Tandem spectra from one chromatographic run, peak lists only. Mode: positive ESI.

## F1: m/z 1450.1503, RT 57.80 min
m/z:
607.6265,703.8608,744.6948,745.7790,746.6808,747.6787,748.6525,929.7706
rel_int:
42,46,51,68,762,1000,739,69

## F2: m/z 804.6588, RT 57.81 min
m/z:
385.3031,386.3425,387.3985,418.3697,419.3854,420.3728,605.6509,619.6282,635.6183,746.7094,786.7113
rel_int:
41,56,41,164,240,118,1000,75,89,414,60

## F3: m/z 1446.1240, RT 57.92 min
m/z:
364.2988,603.6189,702.6809,742.6254,743.7413,744.6628,966.8926
rel_int:
40,692,134,48,165,1000,153

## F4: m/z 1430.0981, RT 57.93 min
m/z:
339.2445,364.2126,390.2762,561.6230,587.6581,702.5381,728.5454,950.8408
rel_int:
190,217,359,74,136,563,1000,413

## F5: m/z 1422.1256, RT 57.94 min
m/z:
577.8163,578.7493,579.6790,718.5768,719.6780,720.6929,721.4293,941.8385
rel_int:
66,134,94,87,259,1000,48,42

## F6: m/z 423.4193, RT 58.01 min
m/z:
331.3731,349.3836,369.4270
rel_int:
46,128,1000

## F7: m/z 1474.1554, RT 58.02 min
m/z:
341.2706,604.6530,703.7710,746.6490,747.8452,770.0895,770.7474,772.6626,773.5510,783.5349,830.8228,912.6111,928.7095,994.8245,997.2223,1022.7964,1131.9102,1431.1278
rel_int:
158,63,87,92,65,225,218,753,1000,109,95,318,139,331,113,197,46,218

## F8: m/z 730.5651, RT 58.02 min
m/z:
184.0737,339.2896,340.2932,341.2962,390.2768,391.2803,392.2837
rel_int:
439,572,1000,529,92,165,89

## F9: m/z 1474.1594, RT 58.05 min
m/z:
629.6040,683.8213,730.8358,735.9143,746.5708,769.5917,771.0131,772.6073,994.9835,1022.6858,1080.6050
rel_int:
75,100,46,76,239,84,147,1000,184,178,149

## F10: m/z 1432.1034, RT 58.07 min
m/z:
339.3423,340.3167,364.3247,365.2946,390.3231,391.3276,562.6780,563.7021,588.7210,702.6913,703.6333,704.7048,728.6512,729.6759,730.7269,951.1797,952.0566,953.0056
rel_int:
199,196,272,138,596,300,106,297,150,365,718,564,888,1000,397,176,392,296

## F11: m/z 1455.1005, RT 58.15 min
m/z:
339.3614,361.3287,390.3279,392.3517,393.4209,563.7271,587.6909,702.7064,703.7010,704.6987,728.6544,752.6539,753.6962,754.6923,953.9370,954.9813,975.9066,976.9614
rel_int:
126,107,378,299,100,141,136,171,177,129,1000,549,537,194,101,90,112,282

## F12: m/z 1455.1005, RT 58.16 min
m/z:
339.3561,361.3601,364.3382,392.2900,393.2608,561.5582,611.6917,612.6708,702.5967,703.5947,720.6215,734.5270,752.5742,753.6141,952.8423,953.8589,974.8170,975.9281
rel_int:
51,138,109,407,67,71,121,93,505,158,46,84,1000,564,129,122,149,109

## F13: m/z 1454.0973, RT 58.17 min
m/z:
339.2810,361.2309,364.2244,392.2717,561.5461,611.5232,702.5857,752.5397,952.7711,974.7642
rel_int:
52,90,130,345,63,109,366,1000,159,149

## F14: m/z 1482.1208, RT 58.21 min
m/z:
719.9092,720.7893,721.8088,722.7667,734.7992,735.6896,736.7322,746.7428,747.7125,748.8027,749.8037,752.6003,753.7335,760.7400,761.7715,762.7703,918.8955,1423.2924
rel_int:
249,919,257,299,276,364,191,709,1000,467,226,165,113,426,525,786,120,235

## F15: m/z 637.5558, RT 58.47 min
m/z:
289.3089,305.2950,307.2591,311.2880,313.2761,333.3235,581.2866,619.6212
rel_int:
46,70,1000,65,46,40,142,283

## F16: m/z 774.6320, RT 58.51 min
m/z:
184.0413,184.9987,185.9945,414.3818,633.7094,651.6971,731.6143
rel_int:
1000,196,42,44,83,53,532

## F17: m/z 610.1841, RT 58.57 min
m/z:
147.0661,149.0452,221.0849,239.0956,266.9996,281.0518,285.0103,299.0625,344.9774,355.0709,400.9857,415.0379,418.9962
rel_int:
41,168,346,114,122,215,292,166,46,1000,164,102,58

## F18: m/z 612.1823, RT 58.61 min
m/z:
149.0451,221.0848,222.0854,223.0814,239.0955,266.9993,281.0516,283.0486,285.0102,286.0103,287.0071,299.0623,301.0593,355.0708,356.0713,357.0683,402.9838,417.0360
rel_int:
216,357,100,145,131,90,175,127,215,103,140,128,117,676,492,1000,173,148

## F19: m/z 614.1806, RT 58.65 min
m/z:
149.0451,151.0419,221.0850,222.0851,223.0813,268.9964,283.0490,285.0101,286.0101,287.0070,301.0593,355.0709,356.0715,357.0681,358.0686,359.0664,402.9839,404.9809
rel_int:
226,98,222,119,272,97,210,108,84,217,151,200,289,1000,481,625,109,171

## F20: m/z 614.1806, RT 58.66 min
m/z:
223.1064,283.1097,355.1369,356.1501,357.1328,358.1425,359.1286,373.2219,581.2385,597.1132
rel_int:
48,69,189,238,1000,496,665,52,113,66

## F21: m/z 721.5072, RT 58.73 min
m/z:
184.0131,185.0208,580.7148,581.7035,663.5212
rel_int:
1000,190,63,116,113

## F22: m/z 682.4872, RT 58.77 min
m/z:
226.2282,283.2649,329.2473,426.4001,442.3391,502.5736,559.6831,562.7011,664.6316,665.5880,666.6696,672.0753,674.0975
rel_int:
53,71,67,100,115,72,91,62,340,1000,49,44,50

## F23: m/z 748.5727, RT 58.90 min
m/z:
184.0116,184.9949,605.6384,606.6617,607.6382
rel_int:
280,61,89,136,1000

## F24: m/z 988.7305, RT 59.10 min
m/z:
352.2142,380.2787,592.2006,646.7333,692.9507,721.6713,788.6591,806.1949,812.8817,826.8932,836.6158,865.0474,928.6671,930.8277,956.7096,960.9687,970.7658,979.9964
rel_int:
229,127,109,178,236,88,163,146,118,228,113,109,171,146,215,88,1000,126

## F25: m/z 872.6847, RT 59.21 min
m/z:
184.0736,309.2791,310.0044,790.5311
rel_int:
1000,540,57,104

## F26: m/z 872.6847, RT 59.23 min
m/z:
184.0280,309.2939,464.4893,490.5171,492.4836,588.4697,661.7805,673.8900,687.6891,689.5964,731.8270,771.7336,790.6537,812.6993,813.7399,814.7855,854.8302,855.7891
rel_int:
114,614,177,72,95,72,134,78,712,87,580,136,341,136,490,1000,327,106

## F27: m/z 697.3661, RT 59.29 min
m/z:
305.3282,323.2868,340.0360,680.3029
rel_int:
186,1000,285,756

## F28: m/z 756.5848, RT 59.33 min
m/z:
363.3565,364.3694,365.3521,366.3136,391.4293,392.3750,393.3706,394.3578,615.6890,697.6273,738.7023
rel_int:
163,366,238,42,57,658,1000,497,258,435,262

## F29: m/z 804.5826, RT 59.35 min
m/z:
359.2741,387.3000,392.3311,413.3359,418.3278,444.3647,446.3994,605.6290,619.6583,663.6478,746.6277,760.6609,786.6080
rel_int:
58,64,375,165,171,61,352,1000,92,48,41,49,117

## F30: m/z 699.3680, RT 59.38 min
m/z:
305.3820,306.3452,322.7801,325.3752,340.1506,341.1497,342.0786,681.5430,682.4108
rel_int:
113,63,82,369,109,79,210,260,1000

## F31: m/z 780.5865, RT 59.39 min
m/z:
387.3856,388.3774,389.3883,390.3714,391.4496,392.4027,393.3913,394.3628,418.3535,420.4001,421.4216,422.4514,639.6845,721.6443,761.7985,762.7316
rel_int:
103,169,97,146,62,407,502,216,95,64,96,47,1000,249,64,159

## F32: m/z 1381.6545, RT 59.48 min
m/z:
566.5132,567.7447,768.5199,787.9329,788.8523,797.8595,810.5491,811.7130,814.7847,815.7412,881.2656,947.6865,1016.8669,1097.5291,1122.9962,1266.0631,1280.4603,1363.0038
rel_int:
300,180,312,194,177,235,400,383,892,1000,341,278,277,211,197,535,613,307

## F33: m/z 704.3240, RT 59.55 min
m/z:
184.0736,185.0771,339.2889,340.2931,341.2962,563.5475,704.3242
rel_int:
1000,65,114,160,86,42,242

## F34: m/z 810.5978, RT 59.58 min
m/z:
146.9821,184.0738,467.2542,605.5519,627.5333,751.5260,810.6007
rel_int:
1000,398,61,533,754,194,77

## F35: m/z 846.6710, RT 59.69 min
m/z:
184.0470,660.8671,661.6867,705.6617,787.6238,788.7781,803.6891
rel_int:
40,53,1000,224,172,209,99

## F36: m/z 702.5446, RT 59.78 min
m/z:
339.3305,364.2979,392.3397,684.6718
rel_int:
246,1000,43,127

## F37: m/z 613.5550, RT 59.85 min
m/z:
203.1767,262.3150,271.3273,279.2641,289.3550,305.3385,307.3495,355.0744,356.1360,357.0985,358.1098,359.1884,501.3931,557.5222,580.2530,595.6315,596.4862,597.6016
rel_int:
73,179,110,97,90,118,793,328,746,1000,802,268,114,692,104,865,322,85

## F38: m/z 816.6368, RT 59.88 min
m/z:
184.0170,184.9996,185.9892,631.6036,757.6204,773.6696
rel_int:
1000,264,104,155,122,52

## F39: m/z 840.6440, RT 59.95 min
m/z:
183.9650,655.0283,655.6443,742.7434,753.6094,781.7009
rel_int:
1000,53,743,42,49,114

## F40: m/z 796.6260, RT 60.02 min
m/z:
183.9896,654.8150,655.6837,736.6661,737.6362
rel_int:
519,51,1000,228,157

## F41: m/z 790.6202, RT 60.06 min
m/z:
146.9820,184.0737,185.0773,186.0779,668.5964,733.5140
rel_int:
73,1000,191,156,65,64

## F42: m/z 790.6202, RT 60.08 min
m/z:
183.9801,184.9697,185.9933,361.3302,387.2838,406.3160,432.3186,605.6322,606.6328,607.6292,651.5807,733.5511,774.6282
rel_int:
166,51,45,46,375,1000,260,41,63,328,117,128,167

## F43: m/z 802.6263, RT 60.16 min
m/z:
184.0441,414.3738,603.6538,661.6883,679.7390,758.8455,759.6748
rel_int:
338,85,43,150,82,52,1000

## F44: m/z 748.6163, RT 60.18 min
m/z:
183.9798,184.9545,185.9194,364.2484,385.2528,605.6057,606.6286,607.6036,730.6741
rel_int:
1000,234,87,146,68,57,96,641,43

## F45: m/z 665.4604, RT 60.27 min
m/z:
553.3978,565.6501,566.6246,608.5013,609.4479
rel_int:
87,44,177,285,1000

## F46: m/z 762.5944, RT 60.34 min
m/z:
183.9947,184.9792,294.2715,621.6337
rel_int:
1000,129,234,100

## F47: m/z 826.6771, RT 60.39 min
m/z:
120.9665,164.0088,184.0738,185.0773,186.0778,222.0143,627.5336,685.5533,783.5304
rel_int:
48,58,1000,133,48,87,44,93,106

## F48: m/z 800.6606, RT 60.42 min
m/z:
184.0160,184.9851,659.6702,757.7190,782.7737
rel_int:
1000,182,108,69,40

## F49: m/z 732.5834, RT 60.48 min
m/z:
184.0737,339.2899,340.2932,341.2962,364.2618,365.2653,366.2677,367.3216,368.3248,369.3275,392.2932,393.2968
rel_int:
1000,256,415,221,87,130,66,420,787,556,40,69

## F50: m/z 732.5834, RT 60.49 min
m/z:
184.0384,339.3400,340.3445,341.3518,364.3584,365.3427,366.3240,367.3867,368.3805,369.3920,392.3837,393.3666,394.3597,591.6403,713.6293,714.7130
rel_int:
186,95,161,87,783,1000,517,169,355,217,435,657,371,45,87,459

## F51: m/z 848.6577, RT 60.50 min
m/z:
184.0737,848.6598
rel_int:
323,1000

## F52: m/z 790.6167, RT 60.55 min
m/z:
184.0667,185.0498,605.6418
rel_int:
663,147,1000

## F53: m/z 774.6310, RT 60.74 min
m/z:
184.0738,185.0772,186.0779
rel_int:
1000,170,52

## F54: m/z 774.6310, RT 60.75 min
m/z:
184.0006,184.9900,505.4124
rel_int:
1000,187,49

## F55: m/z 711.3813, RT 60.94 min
m/z:
307.3361,308.3135,319.3304,337.3192,340.0356,441.2559,442.3130,564.4467,565.5980,586.6254,587.5887,590.6441,591.5983,612.5931,613.5743,692.5707,694.1672
rel_int:
53,41,246,1000,225,94,161,87,747,64,415,434,325,478,200,52,749

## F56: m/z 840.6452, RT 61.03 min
m/z:
184.0224,208.0283,469.6729,470.6505,655.7287,781.8040
rel_int:
1000,42,111,47,653,116

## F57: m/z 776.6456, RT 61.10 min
m/z:
184.0343,185.0149,186.0073,652.7267
rel_int:
1000,199,55,525

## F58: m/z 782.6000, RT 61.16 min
m/z:
361.3517,362.3592,363.3465,390.3669,393.3793,420.4195,421.4122,422.4009,641.6857,723.6448,763.7098,764.7323
rel_int:
141,192,84,111,72,682,1000,428,399,335,148,223

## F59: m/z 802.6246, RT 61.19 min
m/z:
184.0156,185.0144,442.3844,640.7491,661.6647,679.6809,759.6320
rel_int:
647,44,81,152,165,83,1000

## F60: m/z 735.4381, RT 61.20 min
m/z:
95.0854,146.9820,184.0737,185.0773,307.2998,322.0146
rel_int:
47,139,1000,100,42,51

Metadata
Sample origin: Homo sapiens
MS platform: LTQ Orbitrap Velos
Preparation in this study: MPLEx chloroform/methanol extraction; lipid (organic) phase dried and analysed by LC-MS/MS in positive mode on an LTQ Orbitrap Velos.
This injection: method: lipidomics, positive mode; time: 12 hours; material: Calu-3 2B4 cells; treatment: mock infection
Data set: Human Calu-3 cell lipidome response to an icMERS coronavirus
